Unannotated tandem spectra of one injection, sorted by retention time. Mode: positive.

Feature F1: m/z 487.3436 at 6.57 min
<peaks>
95.085;67
107.082;72
109.101;87
111.079;79
123.078;84
123.117;68
133.101;69
135.081;66
147.114;92
163.109;110
175.108;68
189.162;120
191.143;68
201.162;105
203.175;66
247.165;68
305.247;149
347.258;440
435.328;163
437.343;271
438.344;70
451.316;124
453.332;390
455.360;123
469.325;323
470.322;74
471.347;320
487.350;999
</peaks>

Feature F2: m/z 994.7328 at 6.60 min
<peaks>
109.101;111
121.096;92
123.081;289
151.112;106
163.113;153
175.110;125
181.120;383
189.127;158
205.158;183
207.139;176
217.158;79
229.154;92
285.223;88
303.232;479
305.247;100
357.280;94
377.285;141
395.296;999
396.295;169
413.304;568
437.337;206
453.335;185
455.353;353
456.358;105
471.339;360
473.365;112
489.358;484
506.387;185
</peaks>

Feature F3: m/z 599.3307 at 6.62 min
<peaks>
132.043;42
160.076;635
161.074;77
171.115;75
175.075;56
178.086;384
192.102;999
193.107;90
197.135;40
211.111;60
225.127;88
225.161;41
227.103;146
235.115;43
237.127;46
239.109;51
239.140;59
239.177;116
249.162;84
253.126;43
267.173;568
268.177;56
277.159;96
285.182;41
295.167;566
296.172;43
313.181;219
472.252;57
</peaks>

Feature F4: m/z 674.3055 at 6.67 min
<peaks>
119.084;49
120.042;242
134.057;452
137.050;55
138.055;500
148.037;94
148.077;137
211.113;51
225.126;48
227.103;72
237.126;65
239.082;259
239.150;61
249.063;60
249.163;137
253.093;263
267.076;999
267.172;273
268.077;78
277.158;192
285.124;107
295.168;885
296.170;94
313.180;324
314.183;53
337.181;72
355.188;114
432.221;66
</peaks>

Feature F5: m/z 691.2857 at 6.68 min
<peaks>
120.044;360
124.075;162
132.044;148
134.059;588
135.043;88
138.055;320
150.055;283
159.082;65
164.033;61
176.068;82
179.069;89
201.088;49
211.112;80
229.117;52
239.108;110
251.080;999
252.085;119
253.094;111
267.099;62
269.092;562
270.101;66
271.107;296
285.114;55
287.103;134
299.167;55
301.098;67
327.157;115
345.168;76
</peaks>

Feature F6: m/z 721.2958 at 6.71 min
<peaks>
105.034;372
109.027;285
120.043;745
136.041;195
149.060;232
161.059;320
177.053;151
179.069;167
217.082;211
229.126;484
231.101;315
232.107;557
242.080;555
243.092;145
257.118;235
263.128;263
267.105;171
269.113;180
283.136;168
285.112;630
309.148;174
325.145;278
327.155;210
343.147;189
385.167;164
403.174;999
445.190;166
489.356;165
</peaks>

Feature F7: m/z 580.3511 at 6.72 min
<peaks>
93.068;123
107.085;91
109.100;175
121.102;81
131.088;109
133.104;79
145.099;83
147.079;87
147.115;53
149.096;103
159.115;63
161.128;72
165.090;375
175.109;99
177.091;92
179.108;73
203.139;51
205.121;113
207.101;999
207.140;64
208.104;52
221.116;65
233.154;73
247.132;587
248.141;58
262.154;105
563.353;52
580.343;391
</peaks>

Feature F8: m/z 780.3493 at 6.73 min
<peaks>
120.080;15
148.075;999
149.081;47
166.084;11
269.086;16
297.122;22
416.160;130
417.160;14
434.170;735
435.172;103
762.337;38
763.324;12
780.350;701
</peaks>

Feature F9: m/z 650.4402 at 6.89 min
<peaks>
109.064;24
121.101;13
123.118;17
127.074;78
147.113;17
149.129;19
155.068;26
161.133;12
163.149;19
231.170;18
299.198;100
317.210;999
318.213;125
334.235;208
335.240;19
</peaks>

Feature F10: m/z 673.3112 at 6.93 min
<peaks>
148.075;93
164.070;452
165.072;15
267.167;11
285.122;68
295.176;13
301.117;999
302.118;71
313.181;53
673.309;231
</peaks>

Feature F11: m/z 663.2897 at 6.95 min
<peaks>
105.032;254
120.044;742
121.046;48
161.098;40
187.115;49
224.069;155
241.124;55
242.079;729
243.085;42
253.127;39
265.155;126
269.114;164
269.155;34
283.168;79
287.126;32
293.153;244
294.151;40
301.177;43
309.141;31
311.162;999
312.167;83
327.152;32
329.178;152
335.167;46
353.174;208
354.172;40
371.186;218
405.190;178
</peaks>

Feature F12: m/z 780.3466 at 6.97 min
<peaks>
91.055;22
120.079;20
148.076;999
149.081;42
166.085;23
173.100;10
245.142;10
254.074;21
271.067;14
275.208;12
277.148;11
287.105;11
297.129;14
313.170;14
334.233;85
337.177;21
416.158;181
416.209;22
417.170;21
434.168;763
435.175;142
435.244;13
762.339;34
780.352;753
</peaks>

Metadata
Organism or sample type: Euphorbia milii
Instrument: Maxis II q-TOF
Preparation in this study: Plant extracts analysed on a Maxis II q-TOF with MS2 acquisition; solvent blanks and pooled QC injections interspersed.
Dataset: Various plant parts
Keywords: Euphorbia, LC-MS
